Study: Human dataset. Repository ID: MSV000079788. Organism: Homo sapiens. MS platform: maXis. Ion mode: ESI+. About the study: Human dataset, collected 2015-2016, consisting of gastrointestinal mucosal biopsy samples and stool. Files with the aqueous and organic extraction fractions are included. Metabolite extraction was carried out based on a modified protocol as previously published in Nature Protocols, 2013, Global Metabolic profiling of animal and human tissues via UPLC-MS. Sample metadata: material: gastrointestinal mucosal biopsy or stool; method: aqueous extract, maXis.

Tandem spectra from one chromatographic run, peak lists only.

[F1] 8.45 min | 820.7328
above 40% of base peak: m/z 120.0808 129.1025 136.0752 159.0901 173.1301 233.0980
10-40%: m/z 130.0667 167.0816 179.0352 185.1659 186.1230 187.1041 194.1285 197.0893 197.1268 214.1157 216.1409 228.1323 242.1470 244.0924 263.1016 275.2137 288.1349 289.1558 313.1165 328.1798 339.1961 463.9176 486.2577 492.2212 505.7771 516.2557 524.6130 551.2516 673.3701 756.3279

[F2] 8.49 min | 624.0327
above 40% of base peak: m/z 622.0290
10-40%: m/z 540.0045
below 10%: m/z 287.9465 289.9420 331.9529 351.9585 393.9690 413.9754 415.9703 455.9864 475.9911 477.9883 541.0040 558.0156 624.0322

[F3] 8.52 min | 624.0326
above 40% of base peak: m/z 622.0289
10-40%: m/z 540.0053
below 10%: m/z 287.9476 289.9425 329.9568 331.9526 351.9603 393.9705 413.9754 415.9717 455.9872 475.9930 477.9875 541.0075 558.0151 624.0327

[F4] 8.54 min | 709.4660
above 40% of base peak: m/z 129.1021 709.4678
10-40%: m/z 97.0996 119.0501 120.0799 132.0821 136.0758 137.0797 141.1037 145.0923 157.0984 159.0910 168.0963 183.1116 215.1361 229.1163 233.0505 294.0845 302.1393 335.1483 350.1264 353.1530 353.2801 373.1785 376.6772 387.1772 388.1968 415.1858 473.2633 525.2822 537.9777 543.4272 545.2916 645.6832 670.8811 677.4254

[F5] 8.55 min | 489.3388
above 40% of base peak: m/z 489.3387
10-40%: m/z 158.0049 176.0293 182.0427 184.8480 185.0534 228.0405 230.0440 239.8328 362.7731 368.6728 369.7866 382.3697 386.6885 389.1589
below 10%: m/z 152.0602 169.9976 201.9156 282.9900 289.9406 299.1547 303.3499 313.2247 320.8110 321.7837 329.1710 344.8427 358.0184 359.7167 363.9894 389.8454 405.0660 425.7589 431.6979 440.7274 443.6534

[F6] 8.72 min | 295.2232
above 40% of base peak: m/z 115.9637 117.9597
10-40%: m/z 97.9870 113.9633 123.0434 133.9684 159.0098 167.9280 202.8685 208.8858 210.8863 210.9208 213.9416 223.8901 226.9252 231.9546 233.8959 241.8873 242.0110 245.8512 255.9227
below 10%: m/z 96.9371 109.0996 119.9496 124.1461 134.9792 139.0955 141.0717 178.8943 192.8689 199.8701 200.8718 207.8935 230.9551 254.1419 265.1273

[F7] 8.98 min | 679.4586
above 40% of base peak: m/z 679.4585
10-40%: m/z 129.1033 140.1337 143.1118 159.0936 163.0949 167.0876 173.1245 186.1149 197.1229 209.0703 226.1564 228.0796 231.1238 244.0842 244.1246 249.1160 255.1475 276.1766 285.0872 289.1255 298.0864 299.8599 302.0922 328.1476 357.1051 375.1704 393.1492 395.3239 409.1007 410.2312 416.7550 417.1406 480.2208 535.0589 622.0405

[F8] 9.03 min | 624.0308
above 40% of base peak: m/z 622.0287
10-40%: m/z 540.0052
below 10%: m/z 289.9435 331.9516 351.9614 393.9691 413.9763 415.9724 455.9862 457.9813 475.9918 477.9893 541.0070 558.0151 624.0310

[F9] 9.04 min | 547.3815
above 40% of base peak: m/z 547.3799
10-40%: m/z 240.0855 324.8325 427.8532
below 10%: m/z 133.9743 136.0599 151.1448 166.9530 177.8802 201.1311 228.0795 267.8335 299.3575 309.9320 326.9748 334.1630 337.9600 338.1171 341.7931 346.7352 347.8317 352.3692 367.1477 377.2601 404.7581 419.3479 442.2268 451.7243 465.1002 476.0178 477.6889 485.1643 501.0899 505.6611 527.3348 529.1668

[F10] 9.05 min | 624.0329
above 40% of base peak: m/z 622.0292
10-40%: m/z 540.0049
below 10%: m/z 289.9436 331.9534 351.9597 353.9527 393.9704 413.9744 415.9725 455.9860 475.9903 477.9879 478.9897 541.0085 558.0161 624.0327

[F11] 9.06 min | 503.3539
above 40% of base peak: m/z 503.3532
10-40%: m/z 157.0194 313.1352 326.8166 347.7054 430.2577 441.1615
below 10%: m/z 152.0528 194.9631 217.8960 220.9849 236.9050 244.9514 248.9151 254.8586 278.1854 285.1173 287.8526 307.7957 311.8491 334.8319 339.8372 348.0096 352.3169 357.7727 367.3838 374.2584 382.7662 396.7162 414.7810 420.7533 422.8517 423.1338 448.2708 499.8290 501.0943

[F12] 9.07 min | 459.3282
above 40% of base peak: m/z 459.3276
below 10%: m/z 117.9617 136.0646 146.0252 163.0416 170.9085 190.9979 212.0122 214.8377 215.0533 221.8426 244.9140 260.8015 271.1619 297.7707 302.1221 309.8900 311.9895 312.8257 324.1485 325.8148 332.1240 343.7767 347.9058 361.7289 362.9018 369.7536 371.7822 372.8177 374.7238 379.0768 381.1269 384.7444 407.7950 423.7760 457.4243

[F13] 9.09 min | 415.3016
above 40% of base peak: m/z 415.3025
10-40%: m/z 211.9832 413.3249
below 10%: m/z 113.8688 127.9938 154.9391 171.9365 174.9575 176.9800 177.1603 179.8474 194.0732 197.0503 202.0286 210.9224 223.0166 226.9013 228.8960 231.1760 245.1848 258.8023 272.8798 275.1898 277.1685 308.8481 326.7375 330.7778 335.2940 344.1417 348.8185 353.8132 375.8791 379.7234 388.8452 391.7355 407.7147

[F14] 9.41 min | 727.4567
above 40% of base peak: m/z 727.4603
10-40%: m/z 129.1012 159.0924 184.0732
below 10%: m/z 116.0995 130.0598 147.0552 149.0481 167.1794 168.9936 169.1022 169.1358 181.0999 186.0797 212.1252 215.1030 217.0727 286.1253 287.1820 292.1415 315.1753 331.1866 346.0176 364.2259 418.3514 456.1841 477.3286 480.3211 492.8171 503.7857 505.7462 518.9786 542.9366 574.2502 582.5635 598.6592

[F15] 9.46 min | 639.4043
above 40% of base peak: m/z 639.4071
10-40%: m/z 79.9225
below 10%: m/z 104.0580 117.9683 121.0299 129.0980 133.0832 149.0227 149.9109 156.0745 177.1044 191.0035 271.7320 300.2010 311.1793 346.1398 357.1617 359.0688 365.1549 377.3376 382.9416 389.0769 394.1472 404.7064 433.2856 442.9297 455.8165 465.8124 471.7213 480.3736 490.1380 492.8173 528.8426 564.3853 567.6484 601.1327

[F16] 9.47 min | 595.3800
above 40% of base peak: m/z 595.3787
below 10%: m/z 112.0511 136.9798 139.0652 142.0604 149.0221 202.0457 227.1321 231.0493 243.1352 255.0112 257.8249 260.0672 276.9404 301.1421 334.2505 348.7668 358.1504 366.3147 369.8342 370.0980 379.0423 379.1158 389.7555 393.6699 394.8658 414.8907 418.3556 433.9893 472.2698 488.1860 501.1971 509.8359 519.6899 573.6932 583.6630

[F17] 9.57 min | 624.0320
above 40% of base peak: m/z 622.0285
10-40%: m/z 540.0057
below 10%: m/z 289.9416 331.9526 351.9591 393.9697 413.9754 415.9721 455.9866 457.9806 475.9929 477.9875 541.0065 558.0155 624.0330

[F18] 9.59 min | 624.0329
above 40% of base peak: m/z 622.0292
10-40%: m/z 540.0055
below 10%: m/z 287.9463 289.9423 331.9529 351.9587 393.9705 413.9760 415.9731 455.9861 475.9925 477.9886 541.0074 558.0160 624.0320

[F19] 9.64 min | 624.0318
above 40% of base peak: m/z 622.0290
10-40%: m/z 540.0045
below 10%: m/z 289.9438 290.9281 331.9533 351.9594 393.9692 395.9626 413.9759 415.9722 455.9861 457.9804 475.9927 477.9891 478.9922 541.0064 558.0164 624.0320

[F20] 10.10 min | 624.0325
above 40% of base peak: m/z 622.0288
10-40%: m/z 540.0058
below 10%: m/z 289.9444 331.9531 353.9538 393.9702 413.9772 415.9710 455.9861 475.9929 477.9898 541.0055 558.0158 624.0323

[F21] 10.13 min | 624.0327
above 40% of base peak: m/z 622.0292
10-40%: m/z 540.0049
below 10%: m/z 289.9415 290.9260 291.9380 331.9542 351.9590 393.9717 413.9760 415.9720 455.9864 457.9839 475.9923 477.9890 541.0101 558.0150 624.0320

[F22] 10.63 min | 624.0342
above 40% of base peak: m/z 622.0291
10-40%: m/z 540.0044
below 10%: m/z 269.9374 287.9470 289.9442 331.9538 351.9588 353.9533 393.9689 413.9753 415.9698 455.9863 457.9811 475.9926 477.9882 541.0091 558.0154 624.0334

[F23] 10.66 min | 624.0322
above 40% of base peak: m/z 622.0291
10-40%: m/z 540.0046
below 10%: m/z 269.9348 289.9432 290.9298 331.9532 393.9698 413.9771 415.9709 455.9858 475.9926 477.9877 541.0087 558.0165 624.0333

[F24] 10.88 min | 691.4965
above 40% of base peak: m/z 691.4979
10-40%: m/z 67.9735 141.1048 153.9485 160.9998 184.0716 276.2097 278.0992 306.2094 393.7840 506.0367 569.3257 612.0396
below 10%: m/z 152.0553 171.1217 185.0886 212.2438 225.9173 227.1649 318.0258 328.3024 356.8873 384.9628 396.2611 431.0952 436.8884 469.1515 471.9024 479.1585 511.1155 521.7716 540.0242 549.0255 550.5542 623.0500 627.7028

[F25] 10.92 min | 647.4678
above 40% of base peak: m/z 647.4662
below 10%: m/z 157.0543 162.0532 172.1243 187.0816 189.0880 202.0032 203.0156 247.1933 248.8870 290.1166 311.1300 312.1546 334.8101 337.2441 368.1806 374.2392 388.7355 411.2141 425.7629 428.0629 434.9005 450.8839 478.2191 494.6941 517.7927 534.6589 545.8768 557.7415 562.8418 564.7264 591.5503 612.0937 624.0477 631.9380 645.4612

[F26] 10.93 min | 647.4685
above 40% of base peak: m/z 647.4672
below 10%: m/z 104.0478 130.0666 158.0874 176.9853 186.0878 194.9465 212.0499 212.0993 221.8960 222.0796 239.1192 247.1527 268.1102 270.1156 277.9667 280.1416 288.7234 301.1487 309.8411 317.2040 333.1537 336.1500 344.9166 351.1427 355.1208 358.6808 386.8919 459.7700 469.7286 472.8054 515.9354 519.8574 569.5963 577.6275 606.0892

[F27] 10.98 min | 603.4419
above 40% of base peak: m/z 603.4420
below 10%: m/z 90.8779 132.0829 146.0229 154.9218 165.0887 181.1561 193.0860 229.2158 231.1308 249.8633 269.0830 271.9187 281.8177 312.8083 329.0089 333.1211 335.1195 337.9382 339.1627 351.2508 357.2442 361.7593 367.8338 375.7213 400.9242 406.2793 419.1690 422.7293 452.1893 475.0210 490.6925 504.6159 533.0839 534.2272 600.4845

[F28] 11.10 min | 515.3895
above 40% of base peak: m/z 515.3927
10-40%: m/z 237.9190 247.1685
below 10%: m/z 177.0251 177.0700 184.0706 186.0283 195.8858 238.8182 245.8608 248.9091 253.8855 262.9441 266.9918 272.8308 275.7937 295.1254 300.7902 301.1316 327.1619 348.7185 349.7029 358.8730 359.1630 367.0223 370.0215 374.7242 387.7253 397.7426 401.7287 422.7417 426.8467 427.8042 432.7520 466.8040 469.2207

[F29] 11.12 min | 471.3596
above 40% of base peak: m/z 471.3628
10-40%: m/z 159.9825 197.9284 237.0674 294.3474 309.1489 327.9066 336.2012 368.7303 370.0637
below 10%: m/z 118.9462 131.9733 142.9931 165.1296 171.0490 195.0771 209.0846 218.8744 232.7777 242.9181 248.8997 258.8281 273.2282 280.8242 286.1019 297.3561 341.1873 358.9295 360.7734 372.2119 384.7252 386.7436 391.2324 415.0567 430.7241 431.9668

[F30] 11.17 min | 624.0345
above 40% of base peak: m/z 622.0287
10-40%: m/z 540.0051
below 10%: m/z 125.9918 289.9412 291.9373 331.9532 351.9583 393.9695 413.9751 415.9704 455.9848 475.9931 477.9892 541.0093 558.0159 624.0335

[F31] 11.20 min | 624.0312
above 40% of base peak: m/z 622.0289
10-40%: m/z 540.0047
below 10%: m/z 289.9434 290.9256 291.9381 329.9583 331.9518 333.9533 351.9621 393.9697 413.9766 415.9744 455.9870 457.9819 475.9930 477.9888 478.9857 541.0057 558.0157 624.0342

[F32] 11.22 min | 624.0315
above 40% of base peak: m/z 622.0287
10-40%: m/z 540.0048
below 10%: m/z 269.9349 291.9355 331.9517 351.9591 393.9700 413.9747 415.9717 455.9874 457.9802 475.9917 477.9888 541.0082 558.0153 624.0325

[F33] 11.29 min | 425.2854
above 40% of base peak: m/z 425.2867
10-40%: m/z 127.1116 138.9807 196.0611 201.0197 202.9763 229.0533 254.0872 293.0630 295.1932 312.0916 313.2043 314.2108 316.2985 325.1587 331.2143 347.1797 381.2440
below 10%: m/z 129.9850 130.9318 158.0999 170.0314 185.9225 189.1099 189.9939 191.0008 203.9545 210.0344 211.0381 226.0608 227.8306 231.0401 253.0785 266.1772 314.8260 357.1917

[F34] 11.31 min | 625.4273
above 40% of base peak: m/z 622.0213
10-40%: m/z 539.9976 623.0235
below 10%: m/z 170.0009 245.9323 246.9214 247.9304 248.9783 269.9301 288.9246 289.9395 290.9210 291.9345 310.1537 311.1570 331.9507 333.9450 351.9581 352.9383 353.9545 371.9639 373.9570 393.9651 394.9673 395.9561 413.9700 415.9648 455.9828 475.9883 476.9919 477.9815 478.9862 541.0020 542.0056 558.0103 559.0089

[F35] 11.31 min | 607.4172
above 40% of base peak: m/z 170.0000 310.1570 311.1589 329.1759
10-40%: m/z 113.9746 115.9559 127.9899 128.9906 129.9709 133.9652 141.9703 142.0069 155.9865 159.9793 173.9685 173.9949 188.0124 198.0296 202.0276 212.0481 226.0636 240.0753 254.0918 264.1544 308.1608 309.1643 312.1662 327.1570 330.1695 347.1838 348.1898 370.1970 393.2001 411.2110 425.2292 429.2184

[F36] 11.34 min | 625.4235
above 40% of base peak: m/z 622.0177 623.0206
10-40%: m/z 539.9956
below 10%: m/z 125.9868 212.9094 248.9754 269.9303 271.9290 287.9421 289.9348 290.9188 291.9325 310.1526 331.9437 333.9450 351.9498 353.9491 373.2242 393.9629 394.9690 413.9687 414.9699 415.9632 455.9781 457.9791 475.9834 476.9866 477.9785 478.9815 540.9984 558.0045 559.0068 623.1180

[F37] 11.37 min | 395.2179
above 40% of base peak: m/z 142.9983 145.0141 156.9769 158.9939 167.0348 170.9942 173.0101 174.9903 176.9841 185.0093 187.0031 187.0230 189.0033 198.9996 313.1634
10-40%: m/z 116.9734 126.9668 130.9982 132.9941 140.9937 142.0055 144.9955 152.9944 153.0199 157.0144 160.9875 169.0282 172.9880 181.0505 184.9842 190.9984 199.0238 239.0600 315.1656 327.1606 329.1747

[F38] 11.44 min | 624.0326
above 40% of base peak: m/z 622.0284
10-40%: m/z 540.0049
below 10%: m/z 269.9372 289.9415 290.9260 311.9466 331.9536 351.9579 393.9687 413.9774 415.9711 455.9871 457.9823 475.9917 477.9876 478.9893 541.0068 558.0163 559.0203 624.0331

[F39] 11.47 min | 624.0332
above 40% of base peak: m/z 622.0285
10-40%: m/z 540.0045
below 10%: m/z 125.9916 289.9417 331.9523 351.9601 373.9628 393.9695 395.9649 413.9750 415.9718 455.9855 457.9818 475.9928 477.9878 478.9856 541.0054 558.0152 624.0319

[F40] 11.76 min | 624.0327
above 40% of base peak: m/z 622.0288
10-40%: m/z 540.0049
below 10%: m/z 247.9303 269.9394 289.9431 291.9371 329.9575 331.9545 349.9645 393.9689 413.9743 415.9725 455.9857 457.9809 475.9925 477.9890 541.0085 558.0139 624.0341
